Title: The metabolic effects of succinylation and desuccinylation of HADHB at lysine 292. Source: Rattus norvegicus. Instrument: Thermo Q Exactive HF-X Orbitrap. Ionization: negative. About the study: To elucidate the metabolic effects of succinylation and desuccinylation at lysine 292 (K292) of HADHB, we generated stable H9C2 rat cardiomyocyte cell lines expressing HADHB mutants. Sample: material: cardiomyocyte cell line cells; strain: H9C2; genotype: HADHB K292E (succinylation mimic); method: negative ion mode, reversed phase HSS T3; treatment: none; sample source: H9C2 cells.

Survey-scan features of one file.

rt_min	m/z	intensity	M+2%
5.80	159.939	7.0e5	-
5.80	331.142	6.3e5	-
5.80	282.251	5.7e5	-
5.80	132.899	5.7e5	-
5.80	257.239	3.8e5	-
5.82	286.238	1.1e6	-
5.82	310.282	6.7e5	-
5.82	116.917	6.6e5	-
5.82	738.536	6.2e5	-
5.82	580.358	5.4e5	-
5.82	258.153	5.4e5	-
5.82	195.065	5.0e5	-
5.82	162.838	4.2e5	-
5.82	437.265	4.0e5	-
5.82	841.584	3.8e5	-
5.83	301.120	2.4e6	-
5.83	352.075	1.5e6	-
5.83	376.176	1.0e6	-
5.83	180.066	4.3e5	-
5.83	280.982	4.0e5	-
5.83	249.150	3.4e5	-
5.84	842.594	9.2e5	-
5.84	598.309	8.3e5	-
5.84	116.937	7.8e5	-
5.84	778.564	6.2e5	-
5.84	115.920	5.7e5	-
5.84	508.268	5.5e5	-
5.84	474.688	5.0e5	-
5.85	197.154	2.9e6	-
5.85	207.102	2.3e6	-
5.85	239.128	2.1e6	-
5.85	774.545	1.0e6	-
5.85	746.508	9.9e5	-
5.85	840.576	8.6e5	-
5.85	255.160	8.5e5	-
5.85	152.002	6.3e5	-
5.87	263.129	3.2e6	-
5.87	195.138	1.5e6	-
5.87	759.562	7.4e5	-
5.88	165.040	4.3e6	-
5.88	156.990	2.1e6	-
5.88	238.093	1.8e6	-
5.88	241.216	1.7e6	-
5.88	434.131	1.0e6	-
5.89	149.009	4.7e6	-
5.89	256.235	4.1e6	-
5.89	243.053	3.3e6	-
5.89	227.022	2.7e6	-
5.89	321.062	2.5e6	-
5.89	237.058	2.1e6	-
5.89	219.139	2.0e6	-
5.89	84.008	1.6e6	-
5.89	96.972	1.6e6	-
5.89	217.087	1.4e6	-
5.89	687.544	1.2e6	-
5.89	196.894	1.1e6	-
5.90	845.610	2.1e6	-
5.90	342.246	1.5e6	-
5.90	142.050	1.2e6	-
5.90	94.980	1.0e6	-
5.90	75.008	8.3e5	-
5.92	817.578	1.5e6	-
5.92	744.552	8.8e5	-
5.93	582.375	4.3e6	-
5.93	791.562	2.9e6	-
5.93	764.535	2.1e6	-
5.93	789.609	1.8e6	-
5.93	766.532	1.4e6	-
5.94	215.128	1.2e6	-
5.96	118.926	3.4e6	-
5.96	531.261	2.4e6	-
5.96	191.019	1.7e6	-
5.96	99.008	1.4e6	-
5.98	529.241	4.2e6	-
5.98	91.736	4.2e6	-
5.98	205.902	4.1e6	-
5.98	91.628	3.8e6	-
5.98	311.186	3.4e6	-
5.98	103.076	3.3e6	-
5.98	206.152	2.9e6	-
5.98	446.275	2.8e6	-
5.98	103.080	2.0e6	-
5.98	205.913	1.9e6	-
5.98	96.965	1.6e6	-
5.98	119.038	6.3e5	-
5.99	407.279	3.9e6	-
5.99	820.598	3.0e6	-
5.99	501.334	2.6e6	-
5.99	187.133	2.4e6	-
5.99	408.283	2.0e6	-
5.99	570.283	1.6e6	-
5.99	111.819	1.2e6	-
6.00	223.133	2.9e6	-
6.00	306.077	2.2e6	-
6.00	507.291	2.1e6	-
6.01	133.065	2.1e6	-
6.01	229.180	1.9e6	-
6.01	124.039	7.8e5	-
6.03	469.261	2.7e6	-
6.03	185.081	9.1e5	-
